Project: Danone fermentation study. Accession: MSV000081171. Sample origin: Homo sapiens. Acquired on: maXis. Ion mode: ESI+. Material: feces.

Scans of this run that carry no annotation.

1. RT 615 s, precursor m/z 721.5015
m/z	norm. int.
87.0429	44
175.1277	39
301.2137	97
383.1364	42
419.2507	337
420.2596	42
439.2041	35
447.2920	37
551.3267	56
607.3868	45
608.3694	30
675.4926	999
676.4976	412
677.5074	90
685.4367	711
686.4396	67
718.4755	35
719.4916	104
719.5850	31
721.5065	233

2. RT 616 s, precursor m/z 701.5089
m/z	norm. int.
99.0735	32
175.1387	36
177.1246	33
186.1319	42
214.1185	33
290.2039	34
302.2080	39
327.2300	115
365.1396	105
385.2299	34
403.2435	35
418.1884	31
419.1581	30
419.2527	216
420.2538	58
421.2627	31
591.4312	49
697.4600	32
697.5538	58
698.4531	255
698.5629	108
698.6270	33
698.9561	208
699.4830	284
699.5550	117
699.7150	66
699.9792	183
701.5089	999

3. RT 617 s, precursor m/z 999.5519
m/z	norm. int.
337.1037	999
338.1081	188
685.4354	164
686.4399	77

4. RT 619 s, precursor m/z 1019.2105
m/z	norm. int.
87.0427	10
99.0783	12
117.0910	17
157.1206	11
447.2906	14
505.3293	12
563.3788	10
621.4191	24
679.4589	18
680.4702	9
737.5001	26
738.5049	10
795.5491	24
853.5814	11
911.6266	11
912.6385	10
969.6699	9
994.6909	15
995.1741	12
1015.2085	24
1015.7060	35
1016.0602	10
1016.1211	7
1016.2288	105
1016.7294	125
1017.2333	73
1017.6829	184
1019.2098	999

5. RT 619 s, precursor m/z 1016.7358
m/z	norm. int.
87.0424	153
99.0784	91
115.0747	72
117.0890	111
157.1023	66
233.1748	67
331.2108	66
389.2475	76
447.2948	101
505.3334	118
563.3760	194
564.3794	65
621.4234	135
622.4227	113
679.4604	176
737.5029	217
738.5026	69
795.5483	222
853.5864	125
854.5939	81
911.6347	132
912.6420	72
969.6685	99
994.6895	73
1013.7536	126
1014.2404	65
1015.2053	280
1016.7333	999

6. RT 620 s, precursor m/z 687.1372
m/z	norm. int.
117.0900	29
305.8719	29
679.4595	38
685.1514	47
685.4363	911
687.1378	999

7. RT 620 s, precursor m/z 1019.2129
m/z	norm. int.
87.0418	9
115.0738	11
117.0907	10
175.1289	10
313.1990	8
371.2401	8
447.2929	13
505.3362	14
563.3790	19
621.4161	22
679.4606	29
737.5045	14
738.5033	11
793.5352	7
795.5427	24
796.5472	18
853.5991	15
854.5931	9
911.6262	10
969.6636	7
1015.2043	16
1015.2269	17
1015.6992	21
1016.2338	101
1016.7294	127
1017.2369	75
1017.6829	137
1019.2101	999

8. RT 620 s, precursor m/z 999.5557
m/z	norm. int.
337.1038	999
338.1062	205
339.1152	39
685.4357	171
686.4426	70

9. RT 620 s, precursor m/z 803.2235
m/z	norm. int.
87.0421	65
117.0856	47
143.0848	59
175.1321	42
215.1500	31
273.1883	37
302.2133	39
325.2232	37
380.2440	42
389.2518	57
409.2738	33
467.8105	46
496.8338	35
525.8432	41
554.3740	86
621.4210	32
737.5057	43
795.5520	60
799.6160	33
799.9457	34
800.2306	31
800.2580	34
800.5446	89
800.5887	70
800.8882	78
801.2297	211
801.5637	198
803.2228	999

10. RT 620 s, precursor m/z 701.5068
m/z	norm. int.
81.0309	39
99.0775	55
101.0938	44
117.0953	42
175.1289	41
255.1596	36
291.8587	38
327.2238	77
340.2481	38
365.1385	77
389.2507	61
401.1466	36
401.2325	51
419.2545	337
419.7925	40
420.2500	223
503.3315	34
554.8992	33
619.4147	36
675.4352	38
698.3720	34
698.4551	288
698.5413	77
698.9523	385
699.4694	387
699.5623	49
699.9830	235
701.5070	999

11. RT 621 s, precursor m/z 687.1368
m/z	norm. int.
99.0789	19
117.0896	27
186.1221	24
215.1442	19
247.8298	25
267.1775	23
273.1843	21
305.8720	19
447.2910	26
467.3062	20
496.3257	19
505.3362	26
563.3732	22
621.4181	19
679.4628	30
685.1490	44
685.4348	592
687.1367	999

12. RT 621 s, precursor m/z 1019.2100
m/z	norm. int.
81.0287	6
87.0429	9
99.0773	9
117.0888	14
389.2493	13
505.3327	16
563.3748	15
564.3840	8
621.4196	14
622.4150	6
679.4584	19
680.4703	7
737.5052	24
738.5050	9
795.5399	18
796.5449	9
853.5889	17
854.5886	10
911.6298	10
969.6614	6
995.1785	6
1015.2122	16
1015.6956	16
1016.2299	92
1016.7312	134
1017.2355	69
1017.6837	117
1019.2098	999
